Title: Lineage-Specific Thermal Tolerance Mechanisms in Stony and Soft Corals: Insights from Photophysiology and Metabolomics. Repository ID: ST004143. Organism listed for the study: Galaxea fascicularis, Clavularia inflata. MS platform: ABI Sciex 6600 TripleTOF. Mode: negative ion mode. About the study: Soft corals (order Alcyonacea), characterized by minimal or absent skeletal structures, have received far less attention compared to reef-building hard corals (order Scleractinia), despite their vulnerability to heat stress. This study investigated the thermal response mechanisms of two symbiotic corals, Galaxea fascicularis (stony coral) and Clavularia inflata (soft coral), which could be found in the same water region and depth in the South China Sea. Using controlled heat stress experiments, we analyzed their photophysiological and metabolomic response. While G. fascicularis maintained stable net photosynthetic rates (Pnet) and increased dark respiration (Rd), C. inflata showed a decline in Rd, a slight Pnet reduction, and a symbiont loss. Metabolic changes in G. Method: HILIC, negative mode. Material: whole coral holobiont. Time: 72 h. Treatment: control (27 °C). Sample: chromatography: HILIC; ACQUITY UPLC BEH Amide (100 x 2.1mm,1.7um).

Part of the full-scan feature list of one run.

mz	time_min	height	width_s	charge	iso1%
996.983	6.02	1.2e4	2	-	-
992.425	6.02	1.1e4	6	2	138
1103.446	6.02	1.0e4	4	-	-
594.984	6.02	1.0e4	6	-	-
689.468	6.02	9.3e3	3	-	-
1074.432	6.02	8.8e3	4	-	-
1050.468	6.02	8.7e3	4	-	-
1127.410	6.02	8.1e3	4	2	92
549.276	6.02	7.9e3	4	-	-
1197.432	6.02	7.7e3	2	2	208
811.970	6.02	7.6e3	4	-	-
1150.870	6.02	6.8e3	4	-	-
956.482	6.02	6.2e3	3	-	-
467.537	6.02	5.8e3	5	-	-
698.492	6.02	5.6e3	4	-	-
537.014	6.02	5.4e3	4	-	-
1004.398	6.02	5.1e3	5	-	-
452.979	6.02	4.8e3	10	-	-
222.316	6.02	4.5e3	6	-	-
463.010	6.02	4.1e3	11	-	-
545.011	6.02	4.1e3	9	-	-
619.013	6.02	3.8e3	4	-	-
700.950	6.03	3.8e4	7	-	-
827.917	6.03	3.5e4	7	-	-
942.990	6.03	3.4e4	5	1	70
1072.915	6.03	2.4e4	7	-	-
140.575	6.03	1.5e4	8	-	-
673.018	6.03	1.3e4	4	-	-
921.911	6.03	1.2e4	6	-	-
1179.889	6.03	9.9e3	6	1	67
970.927	6.03	9.5e3	4	-	-
888.922	6.03	8.3e3	4	2	59
607.468	6.03	7.6e3	7	-	-
870.930	6.03	7.5e3	6	-	-
1191.872	6.03	7.5e3	4	-	-
524.965	6.03	6.0e3	8	-	-
492.003	6.03	5.9e3	7	-	-
1098.394	6.03	5.7e3	6	-	-
327.998	6.03	4.6e3	11	-	-
320.033	6.03	3.4e3	6	-	-
823.954	6.04	2.3e4	6	-	-
409.682	6.04	3.3e3	9	-	-
536.941	6.04	2.9e3	3	-	-
932.872	6.05	1.2e4	2	-	-
610.929	6.05	8.1e3	4	-	-
590.000	6.05	4.4e3	7	-	-
810.879	6.06	2.5e4	3	-	-
728.877	6.06	2.1e4	2	-	-
662.905	6.06	2.0e4	3	-	-
768.870	6.06	1.1e4	2	-	-
686.867	6.06	1.1e4	4	-	-
916.843	6.06	9.2e3	2	-	-
998.843	6.06	8.7e3	6	-	-
623.914	6.06	6.2e3	2	-	-
600.953	6.06	5.0e3	4	-	-
391.070	6.06	4.3e3	3	-	-
940.798	6.06	3.6e3	3	-	-
956.832	6.06	3.3e3	2	-	-
858.799	6.06	2.7e3	2	-	-
405.020	6.06	2.3e3	3	-	-
474.938	6.07	3.8e4	3	1	12
540.909	6.07	3.5e4	4	-	-
646.874	6.07	1.9e4	4	1	15
580.901	6.07	1.9e4	4	1	32
227.064	6.07	1.4e4	5	-	-
752.837	6.07	7.8e3	2	-	-
834.845	6.07	7.5e3	2	-	-
601.013	6.07	3.2e3	4	-	-
470.992	6.07	2.7e3	3	-	-
392.936	6.08	3.8e4	4	1	7
458.907	6.08	2.8e4	4	1	6
498.899	6.08	2.0e4	4	1	14
564.871	6.08	1.9e4	3	-	-
164.977	6.08	1.7e4	6	-	-
588.832	6.08	1.3e4	3	-	-
604.862	6.08	1.0e4	3	-	-
670.835	6.08	8.3e3	4	-	-
694.797	6.08	6.0e3	2	-	-
628.824	6.08	5.8e3	4	-	-
840.754	6.08	5.5e3	3	-	-
331.049	6.08	5.3e3	5	-	-
776.798	6.08	4.2e3	2	-	-
249.044	6.08	4.0e3	3	-	-
1094.688	6.08	3.7e3	4	-	-
898.789	6.08	3.1e3	2	-	-
437.012	6.08	2.8e3	6	-	-
176.982	6.08	2.6e3	6	-	-
338.997	6.08	2.3e3	4	-	-
310.933	6.09	4.1e4	5	1	4
376.905	6.09	3.4e4	4	-	-
400.866	6.09	2.9e4	3	-	-
334.894	6.09	2.1e4	4	1	3
416.896	6.09	2.0e4	4	-	-
482.869	6.09	1.8e4	4	-	-
440.858	6.09	1.7e4	3	-	-
612.792	6.09	1.6e4	4	-	-
506.830	6.09	1.3e4	4	-	-
824.721	6.09	1.3e4	2	-	-
522.860	6.09	1.1e4	4	-	-
546.821	6.09	9.7e3	4	-	-
718.758	6.09	6.7e3	3	-	-
930.685	6.09	6.4e3	2	-	-
652.788	6.09	4.7e3	3	-	-
946.717	6.09	3.9e3	3	-	-
800.760	6.09	3.8e3	2	-	-
347.883	6.09	3.3e3	2	-	-
758.750	6.09	3.0e3	2	-	-
144.975	6.09	2.2e3	3	-	-
294.902	6.10	3.6e4	4	1	3
228.931	6.10	3.5e4	4	1	1
378.881	6.10	4.5e3	4	-	-
354.923	6.10	4.2e3	3	-	-
272.920	6.10	4.0e3	4	-	-
289.037	6.10	4.0e3	5	-	-
367.881	6.10	2.6e3	2	-	-
100.985	6.10	2.6e3	8	-	-
395.001	6.10	2.5e3	4	-	-
162.959	6.10	2.3e3	5	-	-
356.903	6.10	2.3e3	4	-	-
167.043	6.11	2.1e4	10	1	7
122.967	6.11	8.6e3	6	-	-
273.006	6.11	6.7e3	5	-	-
207.035	6.11	5.6e3	7	1	9
378.970	6.11	3.8e3	4	-	-
355.009	6.11	3.6e3	5	-	-
312.999	6.11	3.6e3	5	-	-
60.017	6.11	2.8e3	239	-	-
166.957	6.12	3.4e3	6	-	-
240.963	6.12	2.6e3	7	-	-
211.060	6.14	2.7e3	44	-	-
230.038	6.16	1.0e4	12	-	-
127.051	6.17	1.5e4	14	-	-
719.222	6.17	1.5e4	4	1	31
865.292	6.17	1.1e4	3	1	43
782.218	6.17	6.7e3	3	-	-
211.029	6.17	3.9e3	24	1	16
779.244	6.17	3.9e3	3	1	24
109.040	6.17	2.4e3	13	-	-
117.019	6.18	2.6e3	4	-	-
294.075	6.20	4.8e3	5	-	-
313.112	6.23	2.4e4	6	1	14
244.166	6.23	3.9e3	7	-	-
272.085	6.23	3.5e3	5	-	-
310.149	6.24	1.1e4	4	1	15
236.113	6.24	9.5e3	4	1	10
165.040	6.24	6.0e3	4	-	-
258.145	6.24	4.2e3	4	-	-
173.056	6.25	4.6e3	4	-	-
312.129	6.25	4.1e3	4	-	-
299.096	6.26	7.8e3	6	1	13
446.149	6.26	4.1e3	9	-	-
401.119	6.26	2.4e3	10	-	-
353.106	6.27	4.0e3	3	1	22
242.079	6.29	6.5e3	4	-	-
316.115	6.29	5.7e3	4	1	13
171.005	6.29	5.1e3	4	-	-
598.316	6.29	3.1e3	4	-	-
318.094	6.30	2.6e3	4	-	-
267.010	6.31	1.8e4	12	1	10
362.128	6.31	2.6e3	4	-	-
506.151	6.31	2.5e3	9	-	-
404.102	6.33	3.2e4	6	1	15
473.159	6.33	1.5e4	8	1	16
488.168	6.34	2.0e4	3	1	19
341.107	6.34	1.5e4	10	1	13
161.045	6.34	8.6e3	11	1	5
267.071	6.34	8.4e3	3	-	-
377.084	6.34	2.4e3	5	1	11
128.035	6.35	1.0e4	6	1	6
970.469	6.35	3.8e3	3	1	45
146.045	6.37	3.4e4	5	1	6
556.161	6.37	6.8e3	3	-	-
102.055	6.37	5.0e3	5	-	-
168.027	6.37	4.5e3	6	-	-
214.047	6.37	1.1e4	3	1	5
600.334	6.37	2.3e3	10	-	-
241.011	6.38	5.9e3	3	-	-
179.055	6.39	3.5e4	5	1	7
239.076	6.39	2.0e4	4	1	10
473.270	6.39	6.8e3	5	-	-
131.046	6.39	6.5e3	14	-	-
325.123	6.39	2.5e3	4	-	-
280.103	6.40	1.1e4	3	1	16
415.229	6.41	2.5e3	6	-	-
617.306	6.42	9.9e3	4	1	39
444.172	6.42	2.5e3	1	-	-
583.293	6.42	2.3e3	3	1	25
487.284	6.42	2.2e3	6	-	-
578.242	6.42	2.5e3	4	1	30
287.124	6.44	2.2e3	4	-	-
331.114	6.44	2.2e3	3	-	-
725.428	6.47	8.7e3	4	1	39
372.223	6.47	4.3e3	7	-	-
335.096	6.47	2.5e3	3	-	-
132.030	6.49	8.3e3	9	-	-
711.402	6.49	2.7e3	5	1	36
1039.490	6.49	2.5e3	2	1	66
529.271	6.52	3.2e3	3	-	-
616.267	6.52	2.4e3	3	-	-
490.188	6.52	2.4e3	5	1	22
